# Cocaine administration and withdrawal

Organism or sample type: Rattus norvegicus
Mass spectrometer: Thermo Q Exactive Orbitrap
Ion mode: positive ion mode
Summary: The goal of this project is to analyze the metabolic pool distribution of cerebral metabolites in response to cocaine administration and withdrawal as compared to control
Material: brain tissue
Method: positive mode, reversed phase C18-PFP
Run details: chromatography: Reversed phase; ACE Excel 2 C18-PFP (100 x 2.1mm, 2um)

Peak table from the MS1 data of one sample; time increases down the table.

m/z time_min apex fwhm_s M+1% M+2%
161.1 2.50 2.7e4 19 - -
636.4 2.50 2.2e4 9 - -
218.1 2.50 6.4e4 2 - -
361.0 2.50 3.6e4 2 - -
456.4 2.50 3.1e4 3 - -
330.1 2.50 2.8e4 7 - -
307.2 2.51 2.9e4 2 - -
720.5 2.51 2.8e4 3 - -
488.4 2.51 2.8e4 4 - -
94.3 2.51 2.2e4 22 - -
201.0 2.52 3.3e4 20 - -
612.0 2.52 2.4e4 1 - -
398.3 2.52 4.2e4 4 - -
348.2 2.53 7.4e4 2 - -
249.2 2.53 3.3e4 17 - -
288.2 2.53 2.7e4 12 - -
796.4 2.53 2.2e4 5 - -
206.1 2.54 7.5e4 5 - -
199.0 2.54 6.3e4 17 - -
213.9 2.54 5.9e4 2 - -
305.2 2.54 4.6e4 2 - -
105.1 2.54 3.9e4 27 - -
212.9 2.54 3.8e4 17 - -
777.7 2.54 3.8e4 5 - -
179.2 2.54 3.6e4 3 - -
322.3 2.54 2.5e4 4 - -
215.0 2.54 2.4e4 3 - -
983.7 2.54 2.3e4 6 - -
414.1 2.54 5.9e4 3 - -
648.1 2.54 3.1e4 3 - -
803.5 2.54 2.4e4 6 - -
662.3 2.54 2.2e4 2 - -
552.1 2.55 8.7e4 2 - -
554.3 2.55 3.7e4 3 46 -
143.2 2.55 3.1e4 22 - -
301.1 2.55 3.1e4 5 - -
458.9 2.55 3.0e4 4 - -
804.3 2.55 2.5e4 3 - -
635.4 2.56 8.0e4 3 - -
192.2 2.56 5.9e4 2 - -
590.4 2.56 5.6e4 3 - -
362.2 2.56 4.8e4 3 - -
474.7 2.56 4.6e4 5 - -
708.6 2.56 4.5e4 2 - -
634.0 2.56 4.4e4 3 - -
299.5 2.56 4.3e4 4 - -
453.3 2.56 3.7e4 7 - -
451.2 2.56 3.5e4 3 - -
559.7 2.56 3.4e4 2 - -
790.2 2.56 3.0e4 5 - -
594.5 2.56 2.9e4 2 - -
613.6 2.56 2.1e4 4 - -
361.0 2.57 1.1e5 2 - -
432.0 2.57 9.7e4 2 - -
449.5 2.57 9.5e4 2 - -
364.9 2.57 9.1e4 2 - -
365.9 2.57 8.3e4 3 - -
334.5 2.57 7.8e4 3 - -
440.1 2.57 7.5e4 2 - -
736.0 2.57 6.0e4 3 - -
300.1 2.57 5.8e4 5 - -
354.7 2.57 5.8e4 2 - -
556.5 2.57 5.2e4 3 - -
439.0 2.57 4.7e4 2 - -
349.4 2.57 4.6e4 2 - -
229.1 2.57 4.1e4 3 - -
527.7 2.57 3.9e4 2 - -
580.4 2.57 3.6e4 3 - -
508.6 2.57 3.6e4 2 - -
542.1 2.57 3.2e4 3 - -
540.8 2.57 3.0e4 3 - -
484.7 2.57 2.8e4 2 - -
858.0 2.57 2.6e4 3 - -
532.6 2.57 2.4e4 6 - -
686.2 2.57 2.2e4 6 - -
434.5 2.57 2.2e4 4 - -
439.4 2.57 1.0e5 4 - -
445.9 2.57 9.9e4 3 - -
448.5 2.57 8.5e4 2 - -
452.4 2.57 7.2e4 2 - -
585.7 2.57 7.0e4 2 - -
381.1 2.57 5.6e4 2 32 -
190.2 2.57 5.3e4 2 - -
544.0 2.57 4.6e4 3 - -
443.9 2.57 4.4e4 5 - -
434.0 2.57 4.0e4 3 45 -
389.0 2.57 3.9e4 2 - -
272.1 2.57 3.6e4 2 - -
475.6 2.57 3.3e4 3 - -
566.6 2.57 3.0e4 4 - -
653.9 2.57 2.5e4 3 45 -
797.1 2.57 2.2e4 7 - -
167.3 2.58 1.1e5 3 - -
597.9 2.58 1.1e5 2 54 -
574.8 2.58 8.3e4 3 46 -
573.0 2.58 7.2e4 2 - -
374.0 2.58 5.5e4 2 - -
582.6 2.58 4.8e4 3 - -
457.4 2.58 3.2e4 2 - -
638.1 2.58 3.1e4 3 - -
